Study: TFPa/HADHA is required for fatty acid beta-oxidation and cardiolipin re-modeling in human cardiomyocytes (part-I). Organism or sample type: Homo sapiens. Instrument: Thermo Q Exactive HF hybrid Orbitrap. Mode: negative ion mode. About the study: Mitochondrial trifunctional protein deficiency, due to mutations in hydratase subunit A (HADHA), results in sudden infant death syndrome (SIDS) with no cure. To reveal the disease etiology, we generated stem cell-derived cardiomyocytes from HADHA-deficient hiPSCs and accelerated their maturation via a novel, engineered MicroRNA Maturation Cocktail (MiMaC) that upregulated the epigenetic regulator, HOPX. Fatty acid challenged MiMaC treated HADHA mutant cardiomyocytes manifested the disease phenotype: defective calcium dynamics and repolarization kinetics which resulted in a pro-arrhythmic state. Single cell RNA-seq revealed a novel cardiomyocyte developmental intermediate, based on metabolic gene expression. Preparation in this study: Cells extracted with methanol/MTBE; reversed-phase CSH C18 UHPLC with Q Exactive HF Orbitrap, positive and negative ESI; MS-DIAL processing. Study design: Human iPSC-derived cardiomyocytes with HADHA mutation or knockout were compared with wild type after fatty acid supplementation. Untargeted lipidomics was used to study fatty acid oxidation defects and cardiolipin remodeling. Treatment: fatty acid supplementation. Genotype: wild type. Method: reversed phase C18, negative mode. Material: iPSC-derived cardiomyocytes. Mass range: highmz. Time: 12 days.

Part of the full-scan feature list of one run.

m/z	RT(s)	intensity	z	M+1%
1759.969	515	1.4e4	-	-
1743.981	515	2.6e4	-	-
1684.970	515	2.6e4	-	-
1723.938	515	2.6e4	-	-
1742.925	515	2.0e4	-	-
1761.956	515	1.3e4	-	-
1677.953	515	4.2e4	-	-
1563.979	515	2.9e4	-	-
1686.948	515	2.5e4	-	-
1667.947	515	2.4e4	-	-
1711.960	515	1.4e4	-	-
1625.919	515	1.7e4	-	-
1725.915	515	1.6e4	-	-
1670.948	515	1.4e4	1	94
1435.972	515	1.3e4	-	-
1747.967	515	1.9e4	-	-
1600.922	515	1.6e4	-	-
1698.894	516	2.1e4	-	-
1744.992	516	1.8e4	-	-
1700.878	516	1.6e4	-	-
1498.756	516	1.5e4	-	-
1437.981	517	6.0e4	1	95
1459.991	517	5.7e4	-	-
1684.984	517	2.4e4	-	-
1619.937	517	1.4e4	-	-
1668.940	517	2.1e4	-	-
1547.988	518	2.6e4	-	-
1460.986	518	2.8e4	-	-
1547.383	518	2.5e4	-	-
1543.385	518	2.6e4	1	116
1562.375	519	7.8e4	1	85
1536.356	519	5.5e4	-	-
1548.384	519	1.5e4	-	-
1560.375	519	4.2e4	-	-
1539.353	519	2.2e4	-	-
1561.376	519	6.8e4	-	-
1537.355	519	4.4e4	1	81
1374.953	519	3.8e4	-	-
1565.374	519	3.3e4	1	56
1533.357	519	3.0e4	1	149
1429.954	520	2.4e4	1	80
1682.987	520	1.5e4	-	-
1407.973	520	6.7e4	1	86
1464.000	520	5.3e4	1	87
1373.950	520	4.4e4	-	-
1485.981	520	2.1e4	-	-
1663.964	520	2.0e4	-	-
1546.983	521	3.0e4	-	-
1600.991	521	2.3e4	-	-
1395.931	521	1.8e4	-	-
1593.994	521	1.4e4	-	-
1375.958	521	1.8e4	1	46
1607.005	522	7.6e4	-	-
1689.014	522	2.5e4	-	-
1587.995	522	2.3e4	1	45
1591.988	522	2.3e4	-	-
1486.988	522	2.1e4	-	-
1456.976	522	1.8e4	-	-
1507.030	522	1.8e4	1	36
1609.979	522	4.9e4	-	-
1606.003	522	6.5e4	-	-
1607.998	522	4.7e4	-	-
1545.978	522	3.3e4	-	-
1455.971	522	2.1e4	-	-
1627.986	522	1.8e4	1	103
1673.990	522	1.5e4	1	114
1434.992	522	5.1e4	-	-
1688.010	522	2.6e4	-	-
1690.987	522	1.4e4	-	-
1401.973	523	8.9e4	1	31
1421.949	523	8.2e4	1	87
1608.977	523	7.2e4	-	-
1610.984	523	2.8e4	-	-
1592.991	523	2.4e4	-	-
1396.935	523	1.5e4	-	-
1633.003	526	1.6e4	-	-
1505.922	526	4.3e4	1	83
1437.006	526	3.7e4	1	53
1409.983	526	3.3e4	-	-
1611.984	526	2.2e4	-	-
1613.946	526	2.9e4	-	-
1511.954	526	1.6e4	1	66
1634.987	526	1.5e4	-	-
1575.908	526	1.4e4	-	-
1507.922	527	3.7e4	1	46
1410.992	527	2.5e4	-	-
1411.363	527	2.4e4	1	67
1409.363	527	1.6e4	-	-
1691.964	527	1.5e4	-	-
1587.915	527	1.4e4	-	-
1552.006	527	3.1e4	-	-
1510.951	527	2.2e4	-	-
1590.894	527	3.6e4	-	-
1410.365	528	1.9e4	-	-
1592.892	528	2.5e4	-	-
1589.891	528	3.1e4	-	-
1599.999	528	2.4e4	-	-
1728.387	528	1.7e4	1	131
1682.007	528	1.4e4	-	-
1513.969	529	2.3e4	1	84
